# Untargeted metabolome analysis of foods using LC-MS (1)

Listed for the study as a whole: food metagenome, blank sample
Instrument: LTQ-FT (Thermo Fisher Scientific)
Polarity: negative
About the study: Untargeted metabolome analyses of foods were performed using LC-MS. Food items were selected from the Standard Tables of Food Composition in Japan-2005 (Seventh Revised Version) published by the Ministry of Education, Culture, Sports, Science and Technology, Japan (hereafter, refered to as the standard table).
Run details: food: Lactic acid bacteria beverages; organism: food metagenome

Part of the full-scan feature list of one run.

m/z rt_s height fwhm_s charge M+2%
789.161 1217 4.5e3 10 - -
404.104 1217 4.5e3 80 - -
669.249 1221 6.4e3 20 - -
613.823 1224 6.8e3 10 - -
552.442 1224 4.9e3 22 - -
1381.041 1224 4.2e3 50 - -
394.604 1224 4.0e3 42 - -
179.056 1226 2.2e4 19 - -
613.802 1226 5.8e3 8 - -
539.161 1229 4.2e3 20 - -
613.813 1231 6.4e3 29 - -
647.203 1236 2.5e4 25 1 -
690.538 1236 6.5e3 22 - -
789.182 1236 5.0e3 34 - -
552.433 1238 4.0e3 39 - -
342.112 1243 6.4e3 76 1 -
690.523 1246 6.5e3 23 - -
789.165 1246 4.8e3 23 - -
552.421 1246 4.1e3 25 - -
379.082 1248 7.6e3 68 - -
613.788 1253 5.0e3 10 - -
613.802 1258 6.3e3 23 - -
552.425 1258 4.0e3 10 - -
424.951 1263 3.6e3 28 - -
813.301 1274 4.4e3 23 1 -
552.443 1274 3.8e3 18 - -
672.320 1276 5.7e3 25 1 -
179.056 1279 2.4e4 15 - -
613.791 1279 5.6e3 20 - -
485.060 1279 4.2e3 10 - -
207.051 1281 4.0e3 66 - -
613.825 1289 4.5e3 18 - -
388.117 1291 5.9e3 145 - -
613.837 1299 6.6e3 10 - -
439.085 1299 4.0e3 56 - -
424.963 1299 3.9e3 23 - -
789.178 1302 4.4e3 46 - -
552.433 1302 3.9e3 41 - -
476.236 1304 8.6e3 25 1 -
161.045 1304 6.5e3 59 - -
690.530 1304 6.3e3 40 - -
424.945 1309 3.8e3 66 - -
179.056 1312 2.2e4 10 - -
342.178 1312 7.5e3 25 1 -
552.426 1312 4.0e3 43 - -
432.209 1314 4.5e3 28 1 -
613.812 1319 5.4e3 20 - -
690.537 1322 6.0e3 18 - -
342.112 1322 4.4e3 103 - -
404.104 1324 5.0e3 51 - -
789.165 1329 5.0e3 35 - -
1341.419 1332 1.4e4 36 1 20
161.045 1335 6.2e3 31 - -
552.423 1335 4.2e3 21 - -
179.056 1337 2.5e4 13 - -
690.548 1337 6.6e3 16 - -
613.821 1337 6.1e3 15 - -
552.441 1337 4.1e3 18 - -
207.051 1340 4.3e3 120 - -
323.098 1342 4.5e3 394 - -
269.088 1350 1.9e4 159 - -
552.412 1350 4.5e3 36 - -
789.153 1350 4.5e3 30 - -
613.791 1352 5.9e3 30 - -
226.065 1352 3.8e3 43 - -
690.510 1355 6.0e3 30 - -
690.499 1358 6.8e3 13 - -
613.779 1358 6.8e3 18 - -
552.402 1358 4.6e3 10 - -
394.576 1358 3.6e3 15 - -
424.928 1358 3.5e3 23 - -
161.045 1363 6.3e3 53 - -
281.088 1365 4.2e3 153 - -
690.486 1368 3.9e3 13 - -
690.523 1375 6.8e3 64 - -
789.172 1375 4.5e3 28 - -
739.335 1378 2.3e4 20 1 7
613.800 1378 5.8e3 15 - -
226.065 1378 3.6e3 46 - -
613.830 1388 4.8e3 15 - -
690.532 1393 6.3e3 39 - -
394.595 1393 3.9e3 18 - -
424.945 1393 3.7e3 46 - -
613.814 1395 6.4e3 31 - -
789.185 1395 4.7e3 31 - -
552.436 1395 4.2e3 36 - -
394.600 1395 3.8e3 31 - -
226.065 1398 3.9e3 84 - -
179.056 1403 2.1e4 21 1 -
694.278 1406 1.8e4 16 1 7
1007.452 1406 1.3e4 13 1 -
552.430 1408 4.0e3 18 - -
477.124 1411 4.6e3 21 - -
692.336 1411 3.5e3 18 - -
690.542 1414 6.1e3 73 - -
770.361 1416 1.1e4 16 1 -
552.444 1419 3.5e3 16 - -
161.045 1422 5.2e3 45 - -
829.387 1424 5.6e3 16 - -
690.521 1424 5.6e3 18 - -
